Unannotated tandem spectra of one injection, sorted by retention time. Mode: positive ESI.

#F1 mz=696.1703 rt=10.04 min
(117.094 9), (389.252 9), (447.295 12), (621.420 9), (668.117 7), (692.459 58), (692.793 100), (693.127 73), (693.460 32), (693.792 9)

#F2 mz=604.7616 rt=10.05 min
(115.079 64), (117.096 86), (175.136 61), (389.251 66), (433.277 59), (447.294 100), (491.322 52), (505.336 85), (549.360 58), (563.379 52)

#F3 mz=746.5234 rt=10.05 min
(99.084 50), (108.090 49), (117.095 100), (133.090 44), (137.111 45), (157.125 49), (175.137 70), (233.177 71), (743.500 74), (743.997 59)

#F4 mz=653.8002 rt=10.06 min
(115.078 44), (117.095 100), (133.091 44), (157.125 71), (175.136 57), (233.178 49), (389.252 57), (447.294 71), (505.334 48), (652.194 52)

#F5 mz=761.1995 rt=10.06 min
(117.095 64), (389.252 61), (409.268 62), (438.288 100), (447.297 64), (467.310 68), (496.336 70), (525.353 62), (679.455 53), (746.173 52)

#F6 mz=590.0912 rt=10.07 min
(87.049 30), (108.090 35), (117.095 33), (137.111 26), (157.124 23), (175.136 45), (389.250 28), (447.295 38), (587.550 100), (588.555 28)

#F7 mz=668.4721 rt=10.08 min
(87.048 45), (99.085 46), (117.095 78), (175.135 55), (389.253 65), (439.279 41), (447.292 100), (505.337 55), (563.380 60), (621.419 62)

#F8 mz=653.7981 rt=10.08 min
(87.048 52), (99.085 49), (108.090 61), (117.095 100), (157.126 56), (175.136 71), (389.253 64), (447.292 72), (505.334 71), (563.376 46)

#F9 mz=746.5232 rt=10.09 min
(99.085 54), (115.079 83), (117.095 100), (175.136 62), (233.175 50), (679.457 47), (731.493 61), (731.825 49), (743.508 56), (743.748 50)

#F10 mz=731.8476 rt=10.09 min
(87.049 62), (99.085 88), (115.079 71), (117.095 100), (133.090 66), (175.136 88), (177.117 62), (233.178 75), (419.264 59), (453.289 61)

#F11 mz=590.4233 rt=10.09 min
(108.090 60), (117.094 44), (175.137 55), (389.249 61), (447.294 77), (505.333 80), (563.375 55), (587.552 100), (587.637 47), (588.555 64)

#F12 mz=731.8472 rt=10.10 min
(99.085 69), (115.080 68), (117.095 100), (133.090 75), (157.127 45), (175.137 70), (446.286 54), (468.301 50), (677.446 59), (728.497 59)

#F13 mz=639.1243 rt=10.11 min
(87.049 69), (99.085 62), (108.090 95), (117.094 83), (157.125 57), (175.138 83), (389.258 53), (447.294 100), (505.338 63), (635.670 83)

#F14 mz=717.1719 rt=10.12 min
(99.084 55), (108.089 52), (115.079 61), (117.096 99), (157.126 49), (175.136 65), (395.253 49), (475.308 59), (709.468 53), (715.469 100)

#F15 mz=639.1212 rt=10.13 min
(87.049 62), (99.085 59), (108.090 64), (117.095 100), (175.136 67), (389.255 63), (447.294 81), (505.336 64), (621.415 54), (635.672 67)

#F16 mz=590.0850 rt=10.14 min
(117.094 53), (331.213 37), (389.255 54), (409.266 34), (447.294 68), (467.311 36), (505.337 49), (563.376 77), (587.553 100), (588.559 54)

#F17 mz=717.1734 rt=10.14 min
(87.049 46), (99.084 56), (115.078 47), (117.095 100), (133.089 45), (157.126 46), (175.135 81), (177.115 50), (447.295 65), (621.420 52)

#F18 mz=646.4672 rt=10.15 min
(380.246 68), (389.253 91), (409.269 72), (417.268 100), (446.287 83), (447.293 91), (467.311 74), (475.305 68), (504.331 65), (505.336 69)

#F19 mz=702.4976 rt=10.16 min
(87.048 61), (115.078 61), (117.095 92), (175.137 74), (233.177 51), (389.250 49), (447.295 58), (699.472 100), (700.459 52), (700.706 49)

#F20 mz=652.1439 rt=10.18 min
(447.296 29), (475.311 18), (505.338 25), (648.432 38), (648.767 100), (649.103 78), (649.431 56), (649.682 29), (649.771 21), (649.926 25)

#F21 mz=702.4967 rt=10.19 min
(87.049 55), (115.080 67), (117.096 100), (175.136 78), (389.252 56), (447.295 74), (563.376 57), (699.475 64), (699.720 55), (699.976 82)

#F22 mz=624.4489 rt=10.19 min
(115.079 6), (117.095 10), (157.125 7), (175.136 7), (233.178 6), (389.252 6), (447.296 7), (540.005 11), (621.419 10), (622.029 100)

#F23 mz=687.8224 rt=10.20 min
(115.079 37), (117.095 62), (157.126 37), (175.136 56), (233.178 40), (447.293 37), (684.964 87), (685.216 78), (685.465 100), (685.715 55)

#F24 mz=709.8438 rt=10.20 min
(117.095 67), (389.254 48), (425.261 52), (438.289 58), (447.292 59), (454.286 49), (687.463 100), (687.802 95), (688.132 66), (707.462 55)

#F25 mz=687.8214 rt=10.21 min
(99.085 49), (108.090 63), (117.095 100), (157.125 60), (175.136 83), (447.294 66), (505.336 65), (684.966 75), (685.212 67), (685.462 83)

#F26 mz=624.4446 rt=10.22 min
(108.090 7), (117.095 8), (389.256 8), (433.278 6), (447.295 10), (540.006 10), (558.017 6), (563.376 6), (621.414 13), (622.030 100)

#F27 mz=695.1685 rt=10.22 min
(117.095 100), (175.137 72), (389.253 79), (403.252 80), (432.271 71), (447.295 83), (461.294 97), (490.316 85), (692.797 76), (693.457 88)

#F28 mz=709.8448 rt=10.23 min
(117.095 29), (389.251 28), (425.264 33), (454.284 33), (541.349 27), (687.464 100), (687.800 92), (688.136 83), (688.474 38), (707.808 30)

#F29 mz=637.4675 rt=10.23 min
(117.096 32), (409.270 29), (447.295 30), (505.333 31), (563.384 28), (634.098 33), (634.914 65), (635.168 100), (635.422 79), (635.670 37)

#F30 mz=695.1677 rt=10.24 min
(117.095 98), (389.255 74), (403.252 80), (432.273 96), (447.294 100), (461.293 78), (490.312 90), (519.337 86), (693.125 81), (693.453 84)

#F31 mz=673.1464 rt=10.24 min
(108.089 13), (117.095 24), (137.110 11), (166.133 13), (175.137 15), (389.253 13), (447.293 18), (505.332 13), (563.375 12), (671.440 100)

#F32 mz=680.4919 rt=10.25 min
(117.095 100), (175.136 77), (389.254 83), (410.263 76), (438.290 97), (439.280 73), (447.292 85), (497.322 88), (677.449 75), (678.447 84)

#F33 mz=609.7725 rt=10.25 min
(87.048 41), (99.085 48), (108.091 81), (117.096 71), (157.126 61), (175.136 62), (389.254 48), (447.293 100), (505.340 69), (563.380 43)

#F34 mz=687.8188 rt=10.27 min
(117.095 80), (389.253 89), (410.260 71), (447.295 99), (467.309 61), (468.301 75), (505.334 76), (563.375 75), (621.416 100), (679.462 76)

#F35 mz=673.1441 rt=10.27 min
(117.095 67), (175.136 58), (389.253 40), (405.246 34), (446.286 35), (447.294 53), (505.335 54), (563.380 41), (621.415 34), (671.443 100)

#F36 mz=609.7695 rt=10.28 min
(108.090 59), (115.079 48), (117.094 51), (175.135 78), (380.250 42), (389.254 77), (438.287 47), (447.295 100), (505.338 72), (563.380 87)

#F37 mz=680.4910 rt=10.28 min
(117.095 85), (175.136 87), (389.252 81), (409.266 91), (410.262 100), (438.288 80), (439.278 88), (447.292 99), (497.322 76), (526.343 73)

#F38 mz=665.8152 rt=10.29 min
(117.095 42), (389.251 43), (417.265 42), (446.286 36), (447.293 48), (475.306 41), (662.948 68), (663.199 92), (663.448 100), (663.701 54)

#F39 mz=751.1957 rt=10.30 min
(87.048 43), (117.094 100), (233.178 49), (424.275 47), (505.335 49), (702.147 48), (702.480 43), (736.161 53), (736.494 55), (749.523 47)

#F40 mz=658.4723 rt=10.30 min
(87.049 32), (108.091 46), (115.081 39), (117.095 100), (233.178 37), (389.252 47), (447.293 55), (505.336 34), (656.429 39), (656.677 33)

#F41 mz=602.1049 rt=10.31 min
(117.095 58), (313.202 48), (351.228 47), (380.248 64), (389.254 77), (409.269 70), (438.291 82), (447.294 100), (467.309 56), (505.337 46)

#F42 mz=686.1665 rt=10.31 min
(389.253 14), (439.282 12), (447.295 20), (468.299 13), (563.379 14), (682.455 60), (682.789 100), (683.126 66), (683.461 27), (683.788 15)

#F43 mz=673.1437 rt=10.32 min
(117.095 79), (175.137 60), (313.200 53), (389.253 72), (447.295 100), (475.310 53), (505.337 83), (563.376 71), (621.416 61), (671.441 89)

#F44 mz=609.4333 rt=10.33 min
(389.255 100), (409.268 55), (447.293 97), (505.336 80), (563.376 84)

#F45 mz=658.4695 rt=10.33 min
(87.048 55), (108.090 60), (117.095 89), (157.125 55), (175.136 80), (389.254 84), (438.288 53), (447.294 100), (505.335 65), (563.376 75)

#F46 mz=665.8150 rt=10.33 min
(117.095 57), (409.269 48), (417.265 53), (438.291 46), (446.283 51), (447.291 61), (505.334 45), (662.950 69), (663.199 71), (663.448 100)

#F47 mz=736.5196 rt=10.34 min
(99.084 100), (117.094 65), (177.115 75), (431.281 62), (475.309 60), (483.312 60), (687.456 60), (721.493 82), (723.488 58), (733.488 74)

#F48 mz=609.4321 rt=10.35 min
(117.095 51), (389.251 92), (409.269 54), (438.290 61), (447.292 100), (496.332 58), (505.334 82), (563.376 81)

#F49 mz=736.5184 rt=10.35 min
(117.094 100), (157.125 75), (175.137 92), (431.279 81), (447.293 99), (505.334 92), (563.378 82), (697.461 84), (721.821 76), (732.989 89)

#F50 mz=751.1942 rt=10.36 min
(99.084 77), (117.095 76), (447.292 99), (505.328 71), (563.360 73), (621.413 69), (721.485 100), (721.821 73), (736.159 74), (736.493 95)

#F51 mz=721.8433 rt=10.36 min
(117.094 60), (157.125 74), (175.134 60), (419.262 61), (424.275 68), (446.285 66), (702.474 76), (718.972 100), (719.220 74), (719.481 96)

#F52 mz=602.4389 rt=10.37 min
(117.095 58), (313.198 54), (380.251 59), (389.255 97), (409.267 96), (438.290 89), (438.789 56), (447.296 100), (467.311 78), (505.336 60)

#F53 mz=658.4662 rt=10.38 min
(117.095 73), (389.254 80), (419.261 70), (424.275 64), (447.296 96), (453.294 72), (482.313 73), (505.338 100), (563.377 59), (621.415 80)

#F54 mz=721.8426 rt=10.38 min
(99.085 81), (117.095 100), (175.136 94), (438.290 64), (447.294 72), (482.317 65), (505.332 64), (667.423 67), (679.458 59), (719.473 69)

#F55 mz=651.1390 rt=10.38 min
(117.095 44), (389.253 47), (395.252 39), (409.268 45), (424.272 59), (438.289 46), (447.296 59), (453.297 55), (482.315 54), (649.429 100)

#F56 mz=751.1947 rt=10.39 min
(117.096 54), (505.329 78), (563.366 72), (621.417 79), (679.468 71), (721.485 100), (722.149 55), (736.161 87), (736.498 99), (737.497 64)

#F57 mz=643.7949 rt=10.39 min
(108.089 91), (117.095 83), (175.137 82), (433.278 61), (447.291 74), (505.334 60), (640.937 100), (641.185 97), (641.432 89), (641.689 56)

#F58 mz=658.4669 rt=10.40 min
(389.253 97), (409.268 82), (424.275 79), (447.293 100), (453.294 73), (482.316 72), (505.336 71), (511.337 69), (563.373 70), (651.428 83)

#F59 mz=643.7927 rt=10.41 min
(117.095 100), (389.251 59), (447.293 83), (491.318 53), (505.335 56), (563.375 59), (621.418 58), (640.930 90), (641.183 90), (641.434 59)

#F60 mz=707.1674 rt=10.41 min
(117.094 79), (157.126 74), (175.135 100), (389.252 65), (424.273 62), (447.288 60), (497.322 61), (658.452 58), (687.463 59), (705.497 80)

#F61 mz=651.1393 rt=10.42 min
(117.095 66), (380.247 64), (395.255 60), (409.267 61), (419.265 63), (424.274 70), (447.292 94), (453.293 89), (482.316 61), (649.426 100)

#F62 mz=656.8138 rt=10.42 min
(117.095 41), (389.253 71), (424.271 39), (447.295 71), (621.421 47), (653.177 56), (653.437 100), (653.686 55), (653.775 60), (653.930 38)

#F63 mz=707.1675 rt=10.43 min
(87.049 51), (99.084 52), (117.095 100), (157.126 58), (389.255 46), (439.280 46), (447.292 66), (468.300 46), (621.417 51), (705.499 67)

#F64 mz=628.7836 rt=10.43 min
(108.090 72), (115.078 57), (117.095 100), (157.125 59), (175.137 68), (389.256 81), (438.291 43), (447.293 95), (505.328 71), (563.382 78)

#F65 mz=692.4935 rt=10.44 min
(115.080 53), (117.096 78), (175.135 73), (446.286 58), (447.296 58), (621.417 47), (673.132 51), (675.197 51), (688.967 100), (689.217 56)

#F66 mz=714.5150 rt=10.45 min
(432.275 49), (447.292 47), (461.290 47), (658.117 48), (658.447 51), (692.137 100), (692.473 90), (692.807 74), (710.978 54), (712.474 51)

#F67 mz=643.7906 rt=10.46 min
(117.094 44), (389.250 50), (431.284 52), (447.294 76), (621.415 44), (640.939 55), (641.188 63), (641.437 65), (641.927 55), (642.177 100)

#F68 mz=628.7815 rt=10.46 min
(108.090 55), (117.095 65), (175.137 64), (331.212 48), (389.253 84), (409.271 59), (447.294 100), (505.335 85), (563.375 53), (621.419 57)

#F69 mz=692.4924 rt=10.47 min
(108.090 54), (117.095 100), (175.139 55), (417.269 49), (447.292 54), (505.334 52), (563.379 50), (688.969 78), (689.228 57), (689.467 61)

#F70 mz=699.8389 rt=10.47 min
(175.136 62), (389.253 64), (410.258 65), (438.290 62), (447.297 68), (497.322 61), (643.438 69), (643.775 65), (697.212 82), (697.461 100)

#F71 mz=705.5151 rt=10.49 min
(117.095 19), (389.254 17), (409.270 17), (447.296 23), (468.303 17), (505.330 22), (701.804 47), (702.137 100), (702.473 64), (702.807 29)

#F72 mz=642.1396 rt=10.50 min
(117.095 77), (389.254 94), (431.282 56), (433.279 66), (438.290 70), (447.292 100), (460.305 80), (505.335 86), (638.767 54), (639.436 58)

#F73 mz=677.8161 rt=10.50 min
(117.094 18), (175.134 18), (419.263 14), (424.275 15), (447.294 18), (674.945 69), (675.194 100), (675.447 82), (675.698 62), (675.948 15)

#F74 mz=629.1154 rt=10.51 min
(117.094 73), (380.248 53), (389.251 100), (409.270 65), (438.290 57), (447.292 91), (467.311 58), (505.334 72), (563.376 71), (621.420 93)

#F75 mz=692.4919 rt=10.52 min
(117.095 100), (175.136 61), (388.243 64), (389.255 86), (447.292 70), (475.303 71), (505.334 82), (621.419 73), (679.461 66), (688.963 61)

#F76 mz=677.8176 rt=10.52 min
(117.094 61), (157.125 32), (175.136 43), (389.255 41), (447.296 34), (505.340 34), (674.947 67), (675.193 86), (675.443 100), (675.702 57)

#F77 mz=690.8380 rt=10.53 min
(175.135 44), (389.251 41), (447.293 42), (505.334 41), (679.462 44), (687.134 41), (687.460 100), (687.794 71), (688.465 63), (688.712 73)

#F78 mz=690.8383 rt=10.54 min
(117.095 67), (447.290 67), (505.333 67), (563.381 59), (687.460 100), (687.795 89), (688.130 90), (688.468 82), (688.719 83), (688.966 82)

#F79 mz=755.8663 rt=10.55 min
(87.049 95), (117.091 100), (157.126 72), (424.270 80), (439.780 71), (446.285 84), (460.302 80), (468.301 77), (497.318 79), (677.456 70)

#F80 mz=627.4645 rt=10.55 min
(117.095 66), (380.247 73), (389.251 69), (409.268 91), (438.288 63), (447.294 97), (467.313 59), (505.333 100), (563.374 85), (621.419 78)

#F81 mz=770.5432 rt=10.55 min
(99.084 49), (117.094 100), (409.268 52), (447.279 55), (621.411 64), (677.796 64), (679.456 85), (692.142 61), (737.494 64), (755.839 66)

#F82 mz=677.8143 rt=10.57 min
(117.095 34), (389.253 36), (409.266 38), (438.286 39), (447.291 41), (453.294 34), (505.333 34), (674.943 42), (675.195 64), (675.448 100)

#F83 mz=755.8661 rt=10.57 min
(99.085 71), (409.267 90), (425.265 65), (454.285 76), (483.307 66), (563.370 62), (677.459 84), (677.799 100), (737.495 69), (740.836 62)

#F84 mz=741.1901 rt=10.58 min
(87.049 69), (117.096 100), (151.089 60), (175.136 60), (482.309 61), (692.131 66), (692.467 85), (737.495 67), (739.260 69), (739.484 67)

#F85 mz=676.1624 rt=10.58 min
(117.095 76), (380.249 56), (424.276 78), (438.286 56), (447.292 68), (453.296 81), (505.336 59), (621.415 77), (673.121 100), (673.456 53)

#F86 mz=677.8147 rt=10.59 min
(117.095 72), (389.256 81), (438.288 69), (447.294 70), (453.297 80), (482.315 73), (563.377 77), (674.944 66), (675.195 81), (675.448 100)

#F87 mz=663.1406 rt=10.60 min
(87.050 70), (99.084 51), (117.095 100), (175.134 54), (389.255 80), (438.290 53), (447.293 54), (505.337 60), (607.397 52), (621.417 55)

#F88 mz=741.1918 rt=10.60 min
(175.138 90), (389.250 85), (409.271 86), (438.288 88), (447.293 81), (497.322 79), (679.461 87), (737.500 100), (738.503 97), (739.496 83)

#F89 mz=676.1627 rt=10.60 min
(117.095 76), (175.136 65), (389.254 80), (447.296 69), (477.305 65), (482.313 71), (505.333 100), (651.430 68), (673.124 82), (673.459 74)

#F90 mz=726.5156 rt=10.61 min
(117.094 52), (175.135 69), (482.319 52), (677.460 53), (677.795 62), (706.809 54), (707.155 51), (722.979 56), (723.492 100), (724.494 60)

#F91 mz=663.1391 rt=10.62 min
(117.095 100), (389.250 83), (431.283 70), (433.282 65), (438.291 63), (447.296 99), (460.305 73), (489.320 64), (505.334 91), (621.419 73)

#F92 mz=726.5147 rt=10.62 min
(117.095 75), (424.268 68), (453.294 62), (482.311 63), (540.353 51), (563.376 50), (677.459 62), (677.796 54), (709.475 65), (723.487 100)

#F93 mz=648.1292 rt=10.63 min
(115.080 54), (117.095 51), (175.137 50), (389.254 68), (447.294 100), (505.343 61), (563.379 71), (628.764 66), (629.101 67), (644.442 53)

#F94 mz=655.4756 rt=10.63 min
(373.243 27), (389.254 28), (431.284 30), (438.292 28), (447.295 30), (489.323 28), (652.931 49), (653.183 100), (653.432 81), (653.686 43)

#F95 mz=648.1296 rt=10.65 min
(108.090 54), (117.096 70), (186.126 51), (389.255 100), (447.293 85), (467.312 52), (505.340 60), (563.377 54), (621.421 68), (628.763 52)

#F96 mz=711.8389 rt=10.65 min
(662.791 59), (663.119 52), (679.451 53), (692.140 51), (692.473 97), (692.809 56), (709.488 74), (709.740 74), (709.990 82), (710.229 100)

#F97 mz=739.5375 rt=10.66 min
(432.270 22), (447.291 25), (735.831 100), (735.995 22), (736.158 90), (736.248 34), (736.498 91), (736.829 40), (737.166 21), (737.502 29)

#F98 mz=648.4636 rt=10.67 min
(117.095 62), (175.136 56), (380.250 56), (389.253 93), (409.271 67), (438.291 69), (447.297 100), (505.340 100), (563.376 66), (621.420 63)

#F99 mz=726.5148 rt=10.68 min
(117.096 94), (381.240 78), (389.258 80), (447.296 94), (467.311 97), (468.301 100), (497.325 80), (505.339 83), (555.361 89), (563.376 85)

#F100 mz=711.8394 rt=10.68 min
(117.095 56), (409.272 51), (446.295 53), (447.298 58), (563.385 59), (679.460 62), (692.473 51), (709.486 52), (709.988 86), (710.236 100)

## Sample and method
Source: Mus musculus
Acquired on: impact
Preparation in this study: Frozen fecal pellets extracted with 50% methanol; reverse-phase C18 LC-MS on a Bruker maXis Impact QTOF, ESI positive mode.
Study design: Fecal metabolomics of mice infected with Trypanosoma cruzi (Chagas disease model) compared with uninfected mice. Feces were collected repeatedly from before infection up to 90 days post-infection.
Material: feces
Infection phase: post
Method: LC-MS C18 positive ESI, maXis Impact
Health: healthy
Time: day 90 post-infection
Treatment: uninfected control
Latitude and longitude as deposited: 32.84 N, 117.26 W
Extract: 50% methanol
MassIVE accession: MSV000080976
